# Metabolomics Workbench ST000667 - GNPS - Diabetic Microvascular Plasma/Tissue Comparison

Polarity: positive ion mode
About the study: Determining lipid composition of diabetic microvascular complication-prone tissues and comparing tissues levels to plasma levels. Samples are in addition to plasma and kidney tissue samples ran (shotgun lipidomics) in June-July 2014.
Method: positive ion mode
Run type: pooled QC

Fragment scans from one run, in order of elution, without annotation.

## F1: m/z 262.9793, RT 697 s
-----
m/z 104.9945 | intensity 62.1
m/z 105.0300 | intensity 2.6
m/z 116.9708 | intensity 23.9
m/z 134.9808 | intensity 4.4
m/z 180.9706 | intensity 3.4
m/z 180.9775 | intensity 7.4
m/z 195.0337 | intensity 40.4
m/z 203.0765 | intensity 5.5
m/z 244.9306 | intensity 4.0
m/z 262.9824 | intensity 100.0
-----

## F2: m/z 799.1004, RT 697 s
-----
m/z 217.0174 | intensity 49.9
m/z 393.0332 | intensity 3.9
m/z 411.0444 | intensity 100.0
m/z 525.4698 | intensity 1.1
m/z 587.0599 | intensity 4.2
m/z 605.0717 | intensity 36.5
m/z 799.0984 | intensity 17.5
-----

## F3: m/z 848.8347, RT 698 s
-----
m/z 533.5220 | intensity 8.3
m/z 549.4838 | intensity 38.0
m/z 549.5504 | intensity 16.7
m/z 551.4999 | intensity 27.7
m/z 575.5002 | intensity 100.0
m/z 575.5731 | intensity 22.7
m/z 577.5137 | intensity 42.0
m/z 577.5900 | intensity 18.1
m/z 663.6138 | intensity 16.4
m/z 848.8464 | intensity 27.7
-----

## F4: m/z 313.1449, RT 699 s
-----
m/z 62.9841 | intensity 12.2
m/z 91.0557 | intensity 50.1
m/z 104.9955 | intensity 21.4
m/z 105.0285 | intensity 77.1
m/z 144.9838 | intensity 50.0
m/z 149.0210 | intensity 91.3
m/z 187.0309 | intensity 31.6
m/z 226.9888 | intensity 100.0
m/z 269.0349 | intensity 94.9
m/z 313.1465 | intensity 12.8
-----

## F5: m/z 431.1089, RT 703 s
-----
m/z 116.9685 | intensity 19.9
m/z 134.9792 | intensity 4.0
m/z 152.9894 | intensity 1.2
m/z 195.0357 | intensity 71.6
m/z 223.0022 | intensity 1.4
m/z 237.0821 | intensity 100.0
m/z 305.0050 | intensity 1.4
m/z 344.9644 | intensity 1.6
m/z 348.9818 | intensity 1.5
m/z 431.1128 | intensity 9.9
-----

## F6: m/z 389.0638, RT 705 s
-----
m/z 116.9678 | intensity 30.7
m/z 134.9778 | intensity 4.7
m/z 152.9878 | intensity 2.6
m/z 195.0349 | intensity 100.0
m/z 263.0148 | intensity 1.8
m/z 302.9696 | intensity 1.3
m/z 329.0028 | intensity 1.8
m/z 345.0185 | intensity 1.2
m/z 371.0523 | intensity 19.4
m/z 389.0619 | intensity 7.1
-----

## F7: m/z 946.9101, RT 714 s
-----
m/z 577.5193 | intensity 5.7
m/z 603.5321 | intensity 7.1
m/z 619.5965 | intensity 49.0
m/z 645.6116 | intensity 5.8
m/z 647.6295 | intensity 75.3
m/z 673.6458 | intensity 32.7
m/z 675.6565 | intensity 5.4
m/z 929.8641 | intensity 6.9
m/z 929.8942 | intensity 5.9
m/z 946.9042 | intensity 100.0
-----

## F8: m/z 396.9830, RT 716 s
-----
m/z 128.9530 | intensity 85.5
m/z 239.0037 | intensity 19.4
m/z 254.9791 | intensity 24.3
m/z 276.9417 | intensity 38.8
m/z 278.9039 | intensity 29.9
m/z 314.9888 | intensity 93.8
m/z 336.9637 | intensity 23.0
m/z 336.9825 | intensity 59.2
m/z 338.9395 | intensity 24.8
m/z 396.9883 | intensity 100.0
-----

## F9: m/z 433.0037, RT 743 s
-----
m/z 104.9924 | intensity 7.7
m/z 186.9947 | intensity 18.3
m/z 217.0173 | intensity 9.8
m/z 238.9991 | intensity 100.0
m/z 262.9888 | intensity 3.9
m/z 268.9978 | intensity 27.1
m/z 303.0073 | intensity 5.5
m/z 345.0593 | intensity 3.8
m/z 372.9425 | intensity 4.3
m/z 432.9975 | intensity 4.8
-----

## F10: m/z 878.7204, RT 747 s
-----
m/z 576.4980 | intensity 0.6
m/z 577.5162 | intensity 13.6
m/z 578.5197 | intensity 9.4
m/z 579.5240 | intensity 14.6
m/z 603.5287 | intensity 1.7
m/z 604.5334 | intensity 5.5
m/z 605.5449 | intensity 15.0
m/z 714.4883 | intensity 1.4
m/z 818.3841 | intensity 0.8
m/z 878.7219 | intensity 100.0
-----

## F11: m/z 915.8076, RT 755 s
-----
m/z 59.0630 | intensity 5.6
m/z 195.0340 | intensity 0.7
m/z 253.0870 | intensity 1.0
m/z 721.4500 | intensity 2.0
m/z 721.4871 | intensity 11.1
m/z 915.8058 | intensity 100.0
-----

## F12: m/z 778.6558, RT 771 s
-----
m/z 221.0464 | intensity 12.6
m/z 237.0414 | intensity 9.2
m/z 461.2889 | intensity 5.2
m/z 473.3268 | intensity 16.0
m/z 491.3375 | intensity 17.3
m/z 725.6129 | intensity 6.1
m/z 731.5851 | intensity 5.7
m/z 743.6148 | intensity 100.0
m/z 761.6276 | intensity 27.7
m/z 778.6534 | intensity 81.2
-----

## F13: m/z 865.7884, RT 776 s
-----
m/z 59.0637 | intensity 7.7
m/z 592.5364 | intensity 1.4
m/z 783.5621 | intensity 9.1
m/z 787.5845 | intensity 14.2
m/z 805.5891 | intensity 58.3
m/z 807.5651 | intensity 5.2
m/z 807.5880 | intensity 0.8
m/z 865.7870 | intensity 100.0
-----

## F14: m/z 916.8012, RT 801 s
-----
m/z 59.0624 | intensity 5.4
m/z 253.0875 | intensity 3.4
m/z 722.4977 | intensity 9.0
m/z 821.4764 | intensity 3.5
m/z 829.5638 | intensity 18.9
m/z 839.4669 | intensity 4.9
m/z 851.5092 | intensity 6.9
m/z 856.4872 | intensity 4.9
m/z 881.5610 | intensity 5.0
m/z 916.8045 | intensity 100.0
-----

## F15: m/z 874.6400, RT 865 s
-----
m/z 352.2878 | intensity 1.5
m/z 575.4965 | intensity 6.4
m/z 577.5164 | intensity 3.9
m/z 601.5156 | intensity 2.8
m/z 603.5260 | intensity 1.2
m/z 689.6382 | intensity 100.0
m/z 874.6443 | intensity 53.1
-----

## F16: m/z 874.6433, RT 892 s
-----
m/z 575.4991 | intensity 7.2
m/z 577.5102 | intensity 3.6
m/z 601.5173 | intensity 5.1
m/z 603.5302 | intensity 2.1
m/z 689.6372 | intensity 100.0
m/z 874.6439 | intensity 57.8
-----

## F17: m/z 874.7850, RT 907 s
-----
m/z 575.4993 | intensity 11.5
m/z 577.5124 | intensity 6.5
m/z 601.5142 | intensity 7.7
m/z 603.5310 | intensity 3.2
m/z 689.6382 | intensity 100.0
m/z 857.7433 | intensity 1.8
m/z 874.7791 | intensity 32.2
-----

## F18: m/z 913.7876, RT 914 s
-----
m/z 59.0644 | intensity 6.6
m/z 719.4498 | intensity 4.2
m/z 826.5593 | intensity 3.9
m/z 831.7540 | intensity 5.2
m/z 838.5121 | intensity 5.2
m/z 850.5228 | intensity 3.3
m/z 853.4050 | intensity 2.9
m/z 853.5721 | intensity 4.9
m/z 869.7111 | intensity 6.6
m/z 913.7942 | intensity 100.0
-----

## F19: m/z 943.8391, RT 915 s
-----
m/z 59.0626 | intensity 6.2
m/z 865.5673 | intensity 1.7
m/z 877.7624 | intensity 1.7
m/z 883.4036 | intensity 3.2
m/z 883.4896 | intensity 4.2
m/z 883.5728 | intensity 2.3
m/z 883.5987 | intensity 3.4
m/z 883.8148 | intensity 1.7
m/z 926.5859 | intensity 1.9
m/z 943.8337 | intensity 100.0
-----

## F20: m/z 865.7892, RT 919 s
-----
m/z 59.0628 | intensity 6.8
m/z 783.5670 | intensity 2.7
m/z 787.5782 | intensity 7.6
m/z 805.5938 | intensity 30.6
m/z 807.5718 | intensity 6.0
m/z 865.7897 | intensity 100.0
-----

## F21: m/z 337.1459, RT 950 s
-----
m/z 59.0630 | intensity 32.5
m/z 128.9530 | intensity 15.0
m/z 143.1182 | intensity 16.6
m/z 186.9944 | intensity 6.4
m/z 201.0447 | intensity 21.6
m/z 216.9491 | intensity 14.2
m/z 234.9593 | intensity 6.0
m/z 254.9762 | intensity 10.9
m/z 279.0931 | intensity 100.0
m/z 337.1461 | intensity 29.0
-----

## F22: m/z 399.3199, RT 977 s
-----
m/z 59.0631 | intensity 19.8
m/z 128.9526 | intensity 9.8
m/z 217.0165 | intensity 51.9
m/z 256.9661 | intensity 15.8
m/z 299.1630 | intensity 15.5
m/z 324.9939 | intensity 11.6
m/z 338.9607 | intensity 93.8
m/z 339.1560 | intensity 12.9
m/z 381.3119 | intensity 17.9
m/z 399.3192 | intensity 100.0
-----

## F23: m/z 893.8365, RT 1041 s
-----
m/z 59.0623 | intensity 22.4
m/z 324.0961 | intensity 6.0
m/z 576.3745 | intensity 13.5
m/z 699.4849 | intensity 7.0
m/z 816.6440 | intensity 11.4
m/z 828.6579 | intensity 66.8
m/z 846.6671 | intensity 70.4
m/z 858.7066 | intensity 100.0
m/z 876.6904 | intensity 8.8
m/z 876.7152 | intensity 38.3
-----

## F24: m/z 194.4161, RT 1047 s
-----
m/z 88.9371 | intensity 7.8
m/z 90.9167 | intensity 2.7
m/z 107.0506 | intensity 2.5
m/z 114.9542 | intensity 6.7
m/z 116.9683 | intensity 100.0
m/z 134.0942 | intensity 4.5
m/z 134.9807 | intensity 6.6
m/z 135.0440 | intensity 7.8
m/z 135.0916 | intensity 8.0
m/z 158.0128 | intensity 3.9
-----

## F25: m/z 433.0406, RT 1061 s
-----
m/z 104.9929 | intensity 7.1
m/z 186.9946 | intensity 15.4
m/z 217.0166 | intensity 9.9
m/z 221.0059 | intensity 5.2
m/z 238.9991 | intensity 100.0
m/z 262.9894 | intensity 3.8
m/z 263.0552 | intensity 5.2
m/z 268.9973 | intensity 24.3
m/z 303.0074 | intensity 5.8
m/z 345.0549 | intensity 7.6
-----

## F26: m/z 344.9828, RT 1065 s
-----
m/z 104.9925 | intensity 27.4
m/z 180.9561 | intensity 4.7
m/z 180.9781 | intensity 5.9
m/z 181.0135 | intensity 8.4
m/z 199.0248 | intensity 7.8
m/z 262.9807 | intensity 100.0
m/z 263.0159 | intensity 4.0
m/z 284.9501 | intensity 6.6
m/z 328.0807 | intensity 16.0
m/z 344.9836 | intensity 81.7
-----

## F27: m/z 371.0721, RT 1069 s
-----
m/z 59.0627 | intensity 2.6
m/z 116.9683 | intensity 50.4
m/z 118.9831 | intensity 2.3
m/z 134.9781 | intensity 5.0
m/z 184.8555 | intensity 5.7
m/z 195.0352 | intensity 100.0
m/z 268.9498 | intensity 10.7
m/z 310.9959 | intensity 14.4
m/z 329.0062 | intensity 28.0
m/z 353.0427 | intensity 7.9
-----

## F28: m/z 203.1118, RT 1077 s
-----
m/z 82.9990 | intensity 63.8
m/z 101.0088 | intensity 100.0
m/z 119.0194 | intensity 22.4
m/z 143.0188 | intensity 22.4
m/z 143.0550 | intensity 45.3
m/z 161.0304 | intensity 5.9
m/z 161.0656 | intensity 26.3
m/z 161.9675 | intensity 5.9
m/z 173.1052 | intensity 5.6
m/z 203.1104 | intensity 13.7
-----

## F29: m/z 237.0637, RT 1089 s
-----
m/z 88.9378 | intensity 6.5
m/z 98.9761 | intensity 21.2
m/z 114.9518 | intensity 4.6
m/z 116.9679 | intensity 100.0
m/z 134.9785 | intensity 8.7
m/z 152.9881 | intensity 4.0
m/z 158.9955 | intensity 10.3
m/z 159.0330 | intensity 4.8
m/z 177.0058 | intensity 3.6
m/z 195.0348 | intensity 82.8
-----

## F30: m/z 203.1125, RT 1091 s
-----
m/z 82.9989 | intensity 66.2
m/z 101.0089 | intensity 100.0
m/z 111.0038 | intensity 5.7
m/z 119.0194 | intensity 18.7
m/z 143.0189 | intensity 22.0
m/z 143.0556 | intensity 37.9
m/z 161.0285 | intensity 7.9
m/z 161.0652 | intensity 23.7
m/z 161.9675 | intensity 10.1
m/z 203.1103 | intensity 10.7
-----

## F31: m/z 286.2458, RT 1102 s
-----
m/z 59.0630 | intensity 100.0
m/z 98.9749 | intensity 3.9
m/z 141.1285 | intensity 4.1
m/z 233.1878 | intensity 8.2
m/z 251.1987 | intensity 13.1
m/z 269.1323 | intensity 4.2
m/z 269.2086 | intensity 16.9
m/z 269.2479 | intensity 11.3
m/z 269.2801 | intensity 5.0
m/z 286.2453 | intensity 34.9
-----

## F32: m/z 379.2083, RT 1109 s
-----
m/z 172.9425 | intensity 10.9
m/z 214.9532 | intensity 100.0
m/z 232.9645 | intensity 17.0
m/z 256.9643 | intensity 26.9
m/z 256.9990 | intensity 11.3
m/z 258.9469 | intensity 30.5
m/z 274.9731 | intensity 8.3
m/z 275.0111 | intensity 11.9
m/z 276.9537 | intensity 9.5
m/z 318.9999 | intensity 9.9
-----

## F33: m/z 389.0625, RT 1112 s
-----
m/z 116.9679 | intensity 31.2
m/z 134.9785 | intensity 4.8
m/z 152.9886 | intensity 1.8
m/z 195.0353 | intensity 100.0
m/z 329.0065 | intensity 1.5
m/z 371.0520 | intensity 20.3
m/z 389.0617 | intensity 7.1
-----

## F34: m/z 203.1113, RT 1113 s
-----
m/z 82.9991 | intensity 46.8
m/z 101.0087 | intensity 100.0
m/z 111.0060 | intensity 7.1
m/z 119.0178 | intensity 18.7
m/z 143.0187 | intensity 18.2
m/z 143.0556 | intensity 50.7
m/z 161.0286 | intensity 6.7
m/z 161.0652 | intensity 31.3
m/z 186.1302 | intensity 6.4
m/z 203.1148 | intensity 22.0
-----

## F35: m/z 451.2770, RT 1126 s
-----
m/z 59.0627 | intensity 26.4
m/z 214.9494 | intensity 7.9
m/z 304.8595 | intensity 18.9
m/z 388.9464 | intensity 16.0
m/z 390.9171 | intensity 10.7
m/z 390.9702 | intensity 100.0
m/z 390.9918 | intensity 7.1
m/z 408.8934 | intensity 16.4
m/z 408.9752 | intensity 18.3
m/z 451.2810 | intensity 90.2
-----
